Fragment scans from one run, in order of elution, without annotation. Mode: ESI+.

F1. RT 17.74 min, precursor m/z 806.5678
strong (>30%): 806.557 184.066 414.428 765.102 672.407
medium (5-30%): 291.253 748.478 612.801 321.919 550.395 605.525 750.449 469.097 312.817 373.936 557.171 635.269 626.626 744.338 501.980 579.255 304.161 606.791 254.284 283.259 622.486 666.458 747.505

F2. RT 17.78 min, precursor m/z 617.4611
strong (>30%): 361.274 104.100 276.722 617.459 341.308 415.243 336.016 431.017 378.859
medium (5-30%): 339.293 330.174 553.107 268.029 124.991 338.258 275.269 481.824 417.266 441.273 417.812 504.302 283.984 461.863 515.836 517.796 442.843 599.502 455.987

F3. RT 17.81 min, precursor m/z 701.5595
strong (>30%): 503.298 124.994
medium (5-30%): 184.079 104.099 300.968 685.500 327.180 371.210 576.596 127.000 617.019 274.849 339.296 684.544 106.065 528.701 526.201 618.063 683.552 111.111 610.830 338.379 507.149 288.850 459.321 549.169 667.345 337.273

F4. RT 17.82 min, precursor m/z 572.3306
strong (>30%): 572.332 98.981 371.219 130.069 311.307 528.896 454.102
medium (5-30%): 416.168 465.253 293.952 373.234 460.762 444.788 319.877 419.082 441.078 519.087 283.081 531.139 555.042 109.954 375.104 418.810 502.056 509.864 284.974 372.215 484.848

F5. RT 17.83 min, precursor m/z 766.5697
strong (>30%): 766.568
medium (5-30%): 627.543 764.469 512.092 184.070 707.421 273.957 753.551 265.975 365.268 693.149 284.004 556.767 685.680 529.011 538.861 624.489 282.260 513.890 562.284 296.002 427.095 590.814 660.776 702.503 395.149 704.758
weak (<5%): 561.045

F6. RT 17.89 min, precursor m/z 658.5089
strong (>30%): 459.276
medium (5-30%): 460.270 643.462 133.084 415.267 641.459 321.049 316.276 360.747
weak (<5%): 336.074 140.907 328.228 385.342 485.328 578.479 353.195 462.309 561.797 283.179 548.600 565.071 642.459 502.793 504.848 604.413 420.402 371.928 500.715

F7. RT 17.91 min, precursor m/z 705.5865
strong (>30%): 705.587 703.547
medium (5-30%): 702.550 104.103 503.292 124.995 340.273 504.317 279.962 98.092 185.084 702.708 389.963 267.168 577.810 543.248 475.833 313.271 316.288 375.969 387.802 526.308 325.107 476.074 629.681 230.887 105.066 519.413

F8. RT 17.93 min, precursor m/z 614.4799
strong (>30%): 415.250 614.483
medium (5-30%): 417.262 337.269 579.276 338.258 416.249 597.436 400.145 424.353 310.203 554.960 371.225 598.435 305.176 309.286 357.033 382.318 443.750 570.971 499.936 311.208 430.055 415.435 533.079 320.868 425.299 460.248

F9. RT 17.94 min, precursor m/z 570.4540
strong (>30%): 371.221
medium (5-30%): 570.454 184.083 535.208 131.010 116.975 441.153
weak (<5%): 107.084 415.130 372.234 410.793 313.258 124.995 568.332 498.906 546.247 104.102 129.052 529.042 536.150 265.178 370.919 369.368 410.867 294.080 304.892 444.665 553.427

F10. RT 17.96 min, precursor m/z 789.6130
strong (>30%): 789.622 651.524
medium (5-30%): 184.085 591.358 185.074 778.858 637.742 395.310 390.196 513.399 405.391 578.919
weak (<5%): 666.906 281.994 296.049 266.289 775.416 310.189 310.320 357.022 506.354 614.178 652.520 755.421 273.846 456.963 593.983 733.578

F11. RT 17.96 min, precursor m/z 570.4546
strong (>30%): 371.228
medium (5-30%): 570.452 372.243 284.014 327.193 309.194 493.812 166.019 489.899 91.047 135.966 265.160 125.001 362.081 134.979 330.906 133.089 413.183 509.398
weak (<5%): 335.097 441.775 439.807 311.903 457.232 415.243 266.166 353.772 374.872

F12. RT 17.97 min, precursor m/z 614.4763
strong (>30%): 415.247 416.254
medium (5-30%): 614.479 337.277 417.260 597.487 598.436 338.267 267.933 323.190 580.015 343.026 284.157 397.247 110.097 299.058 347.105 372.209 375.083
weak (<5%): 96.064 307.153 579.288 117.092 331.886 344.073 370.792 327.209 387.116

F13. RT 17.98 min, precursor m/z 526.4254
strong (>30%): 327.197
medium (5-30%): 524.365 328.202 283.173 411.202 104.106 124.986 445.726 387.289 349.295 412.278 416.952 464.920 508.867
weak (<5%): 339.336 341.299 369.137 323.985 341.174 381.188 114.105 414.979 511.380 329.209 450.885 313.168 342.840 414.283

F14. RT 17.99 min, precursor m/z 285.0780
strong (>30%): 285.081
medium (5-30%): 258.103 139.036 104.104
weak (<5%): 118.070 267.092 117.048 116.043 105.042 112.004 257.079 128.014 147.003 118.852 191.145 283.001

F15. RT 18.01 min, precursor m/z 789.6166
strong (>30%): 789.618 651.529
medium (5-30%): 184.079 651.750 467.107 97.098 109.937 185.081 494.140 403.335 602.653 675.244 652.535 773.585 455.321 504.035 125.014 469.187
weak (<5%): 592.378 779.269 784.568 514.869 591.331 743.412 747.547 477.992 505.402 617.914

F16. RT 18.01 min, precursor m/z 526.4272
strong (>30%): 327.198 524.364
medium (5-30%): 328.200 411.198 283.172 134.993 309.185 134.091 104.143 352.806 313.086 140.982 226.836 506.377 133.128 311.273 116.981 357.285 385.212 408.200 414.420 429.273 476.297 325.183 387.286 393.915 493.275 390.953

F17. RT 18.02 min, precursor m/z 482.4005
strong (>30%): 283.176
medium (5-30%): 279.937 371.933 311.254 362.798 324.187 98.979 348.273 302.071 388.890 401.321 319.020 329.043 312.910 428.935 462.213 177.112 284.177 435.882 275.083 341.262 292.997 285.806 367.151 413.308 473.974 409.115 281.887

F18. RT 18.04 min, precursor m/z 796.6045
strong (>30%): 667.316 582.660 341.923 396.232 527.070 300.019 325.265 642.788 781.649 524.126 609.124 118.969 408.178 499.865 757.049 411.193 631.536 104.113 444.232 649.079 645.261 738.513 454.293 763.538 698.747 720.134 467.083 526.044

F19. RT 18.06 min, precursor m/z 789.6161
strong (>30%): 789.619
medium (5-30%): 651.544 124.995 765.778
weak (<5%): 652.578 319.275 642.458 772.751 399.022 456.080 315.885 394.233 669.902 436.229 517.149 610.846 266.249 751.001 344.939 786.482 621.069 376.203 531.415 642.967 482.074 756.547 758.545 652.146

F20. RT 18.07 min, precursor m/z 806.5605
strong (>30%): 806.558
medium (5-30%): 625.503 747.475 408.481 623.485 400.203 444.256 407.836 787.622 480.267 371.177 98.979 413.211 790.329 696.177 504.503 358.115 467.295 727.172 699.411 800.528 751.511 146.980 690.916 296.078 602.501 622.792 115.960

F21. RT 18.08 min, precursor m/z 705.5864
strong (>30%): 703.536 184.069 702.532
medium (5-30%): 272.177 347.015 549.163 439.149 374.967 376.234 663.188 549.997 496.037 529.714 451.713 302.045 381.190 500.343 620.397 623.207 313.256 363.072 124.993 536.103 547.176 465.739 645.632 389.983 503.290

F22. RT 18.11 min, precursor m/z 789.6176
strong (>30%): 789.616 651.526
medium (5-30%): 386.269 497.185 731.206 111.109 185.080 651.707
weak (<5%): 650.520 759.556 489.175 129.094 522.217 399.044 467.081 545.959 500.123 580.096 321.994 482.308 633.177 125.012 303.225 338.957 420.177 644.050 547.316 676.211

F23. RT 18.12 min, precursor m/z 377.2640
strong (>30%): 377.262
medium (5-30%): 289.078 335.792 317.899 330.125
weak (<5%): 329.904 361.901 86.000 279.003

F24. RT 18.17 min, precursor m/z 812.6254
strong (>30%): 812.622
medium (5-30%): 125.000 628.527 184.075
weak (<5%): 185.083 627.517 809.327 797.718 98.996 109.097 667.557 473.374 508.252 758.622 336.101 667.904 368.195 329.001 377.267 810.191 447.332 549.277 701.550 347.721 665.436 537.068 607.292 283.035

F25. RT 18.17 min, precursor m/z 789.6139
strong (>30%): 789.614 651.534
medium (5-30%): 652.540 98.982 104.101 184.066 591.370 535.396 734.544 731.375 341.304 229.261 497.138 629.836
weak (<5%): 354.257 476.455 730.441 774.410 744.947 327.233 538.959 684.417 301.201 434.270 404.918 511.159 647.986 786.047

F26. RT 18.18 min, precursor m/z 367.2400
strong (>30%): 303.139 116.986
medium (5-30%): 315.180 363.211 264.975 286.143 98.962 121.070 287.128 293.157 365.247 118.005 321.148 281.108 337.150 301.147 343.203 283.146 327.096 344.182 145.999 306.059 365.344 343.413 345.176 305.171 325.722 339.048

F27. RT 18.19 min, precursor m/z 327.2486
strong (>30%): 156.065 275.164 158.960 309.278 325.177 281.226 101.964 279.086 293.197
medium (5-30%): 251.904 289.325

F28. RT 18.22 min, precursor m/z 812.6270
strong (>30%): 812.619
medium (5-30%): 184.077 104.103
weak (<5%): 628.532 791.843 124.995 629.547 627.525 758.583 789.835 505.971 315.015 604.322 691.454 334.172 265.264 367.238 127.002 280.008 314.182 686.435 98.995 765.826 796.590 609.985 809.395 622.154 705.161

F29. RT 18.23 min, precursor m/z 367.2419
strong (>30%): 367.246 264.265 323.984 305.128 303.136 283.132
medium (5-30%): 285.119 105.081 321.159 340.232 133.099 287.131 365.137 346.178 158.997 124.993 116.963 326.165 331.152 333.164 349.179 287.864 303.678 303.822 340.921 235.250 316.825 298.009

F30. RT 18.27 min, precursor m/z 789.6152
strong (>30%): 789.613 651.531
medium (5-30%): 652.531 651.744
weak (<5%): 412.404 591.368 96.092 242.928 779.430 146.969 354.264 754.308 184.077 525.371 610.833 319.192 700.446 772.594 574.879 605.784 747.328 139.149 602.533 492.928 729.290 653.787 749.525 785.382

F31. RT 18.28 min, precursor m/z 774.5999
strong (>30%): 104.103 86.087 758.580 124.989 517.149 444.214 635.542 506.355 605.115 637.012 709.408 354.911 643.630 713.214 663.365 351.869 392.282 756.514 757.484 539.416 437.165 572.326 680.912 759.819 430.928 529.880 695.045 505.568

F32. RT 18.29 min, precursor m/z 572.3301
strong (>30%): 371.224 554.429 124.999 271.265 282.117 335.077 547.951 112.106 361.199 389.973 336.137 372.223 411.798 553.412 265.105 339.178 402.190 418.865 438.867 459.212 324.007 376.860 456.154
medium (5-30%): 292.985 529.006 385.921 340.146 415.248

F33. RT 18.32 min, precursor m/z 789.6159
strong (>30%): 789.615 651.523
medium (5-30%): 652.530 341.309
weak (<5%): 184.072 124.997 338.149 506.032 603.778 432.826 121.063 640.402 452.037 460.070 653.898 517.287 104.111 634.839 653.222 351.156 784.585 465.068 591.366 774.421 109.101 363.970 353.040 522.346

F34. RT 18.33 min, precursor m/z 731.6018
strong (>30%): 731.595
medium (5-30%): 729.569 125.000 184.070
weak (<5%): 416.101 646.946 346.003 388.833 559.880 338.028 595.319 594.842 728.563 104.122 635.389 385.059 518.065 540.070 682.944 338.150 455.398 343.113 455.149 673.272 579.879 600.754 665.132 706.139

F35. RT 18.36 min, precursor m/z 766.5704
strong (>30%): 766.570
medium (5-30%): 627.526
weak (<5%): 526.316 624.509 124.991 672.743 728.702 520.816 764.624 449.227 366.133 480.329 595.362 109.100 285.086 481.325 640.250 722.151 248.909 322.099 104.097 532.636 553.347 622.684 467.268 323.279 421.899 380.820

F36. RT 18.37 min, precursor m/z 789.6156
strong (>30%): 789.608 651.539
medium (5-30%): 652.521 184.070 104.055
weak (<5%): 100.986 606.491 105.069 98.981 603.076 652.013 597.473 116.067 398.278 591.387 124.991 676.042 760.566 477.469 739.318 508.272 308.260 663.192 711.106 677.563 671.971 605.361 663.988

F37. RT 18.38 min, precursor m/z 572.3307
strong (>30%): 572.326
medium (5-30%): 105.063 98.973 371.218 125.001 87.092 507.850 555.433 381.306 104.097 184.069 481.764 354.828 400.932 327.203 371.358 433.956 570.428 368.934 323.191 347.162 361.121 257.012 349.328 473.190 497.876 287.092 342.825

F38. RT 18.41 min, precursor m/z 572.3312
strong (>30%): 572.332
medium (5-30%): 125.007 372.222 481.094 93.071 371.217 330.125 449.286 501.362 311.301 501.193 570.445 294.805 309.190 327.201 341.996 437.788 378.879 507.860 104.102 524.779 515.310 126.004 389.821 532.036 98.979 453.955 458.239

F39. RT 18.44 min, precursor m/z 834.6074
strong (>30%): 651.537 834.612 366.924 108.081 397.736 776.538 677.560 775.663 820.656 518.054 680.222 744.367 693.937 574.034 503.514 618.830 352.226 437.201 69.966 392.402 531.162 746.145 817.579 830.335 652.550 629.199 816.373 335.142

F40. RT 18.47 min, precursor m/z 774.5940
strong (>30%): 592.525 622.737 376.904 748.490 309.996 98.980 510.892 553.794 680.783 469.853 337.146 357.097 717.494 292.946 545.905 408.001 678.100 555.407 253.252 124.994 676.294 702.767 771.015
medium (5-30%): 248.055 496.847 284.985 544.449 445.665

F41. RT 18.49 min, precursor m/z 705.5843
strong (>30%): 705.580 703.554
medium (5-30%): 702.559 125.004 552.935 393.895 313.042 428.270 547.812 465.353 419.059 633.271 670.057 627.481 504.337 691.040 513.944 448.824 332.123 425.222 552.243 323.121 346.032 426.216
weak (<5%): 520.113 449.153 499.051 686.478

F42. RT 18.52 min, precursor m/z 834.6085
strong (>30%): 575.524 801.419 537.558 776.491 355.132 538.568 377.913 727.682 775.514 97.116 516.462 524.783 488.227 651.552 802.372 107.087 524.273 259.115 653.559 652.556 700.449 728.740 402.916
medium (5-30%): 442.704 517.180 789.373 414.992 572.262

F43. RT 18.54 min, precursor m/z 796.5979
strong (>30%): 780.596 146.970 184.074 256.244 441.944 665.773 784.599 397.103 781.572 446.275 720.956 542.891 655.813 756.545 440.393 503.310 512.002 596.080 721.129 722.600 640.379
medium (5-30%): 786.627 721.705 778.636 502.324 545.309 782.603 346.006

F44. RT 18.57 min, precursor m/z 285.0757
strong (>30%): 285.076
medium (5-30%): 257.076 127.023 91.046 125.012
weak (<5%): 259.082 116.046 239.036 269.032 154.038

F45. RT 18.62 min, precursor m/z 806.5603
strong (>30%): 806.564
medium (5-30%): 749.507 184.077 146.978 747.496 507.345 792.517 336.111 430.137 465.253 650.433 624.485 439.443 434.011 463.208 357.179 749.806 282.263 291.025 779.486 711.650 790.600 109.102 634.967 754.426 668.378 771.886 773.365

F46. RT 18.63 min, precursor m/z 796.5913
strong (>30%): 788.600 427.969 744.792 107.099 512.264 526.308 545.026 786.602 124.995 527.207 508.391 721.525 789.611 738.949 784.649 502.335 624.207 184.077 698.702 787.668 238.122 759.612 781.558 792.132
medium (5-30%): 345.237 780.583 785.611 732.552

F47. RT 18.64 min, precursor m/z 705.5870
strong (>30%): 703.552 124.999
medium (5-30%): 184.067 317.036 301.134 104.119 659.148 287.222 360.072 670.067 550.397 391.231 634.370 682.823 415.228 212.014 702.570 563.542 340.311 382.274 633.375 521.166 661.683 689.417 511.199 702.457 376.893 565.169

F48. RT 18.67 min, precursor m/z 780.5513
strong (>30%): 780.560
medium (5-30%): 184.075 721.470 95.083 124.994 98.979 387.827 722.496 575.533 676.780 758.540 727.570 97.093 610.165 146.980 189.002 723.531 136.112 433.022 361.274 424.258 733.598 544.326 410.321 644.281 764.709 364.925 577.524

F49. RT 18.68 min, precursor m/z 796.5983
strong (>30%): 796.601 780.549
medium (5-30%): 781.571 613.510 787.586 538.499 726.877 417.039 629.338 369.260 737.308 184.086 566.576 449.155 558.760 718.692 785.606 545.177 531.966 721.480 656.361 379.046 429.096 594.469 513.169 784.575 791.373 105.100

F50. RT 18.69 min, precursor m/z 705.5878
strong (>30%): 705.586 703.547
medium (5-30%): 671.378 690.433 124.992 95.093 339.295 140.028 604.547 357.150 606.398 377.272 422.096 634.332 506.343 526.913 259.977 284.933 467.496 650.385 685.551 264.252 467.251 349.175 359.317 408.086 687.526 495.261

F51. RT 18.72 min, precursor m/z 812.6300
strong (>30%): 812.627
medium (5-30%): 124.998 184.077 104.104
weak (<5%): 503.330 757.554 809.108 185.082 105.105 98.984 376.416 756.551 628.664 692.990 803.086 694.095 806.567 629.453 379.090 528.310 565.156 757.386 669.152 303.934 721.650 502.404 797.693 444.232

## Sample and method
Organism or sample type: Homo sapiens
Instrument: micrOTOF-Q II
Clinical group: COVID-19 (SARS-CoV-2), hospitalized
Material: blood
Extract: acetonitrile-methanol (1:1)
Method: reverse phase C18, ESI positive, micrOTOF-Q II
Study: Randomized clinical trial for the treatment of moderate to severe cases of the disease caused by the new coronavirus-2019 with chloroquine and placebo versus chloroquine and colchicine
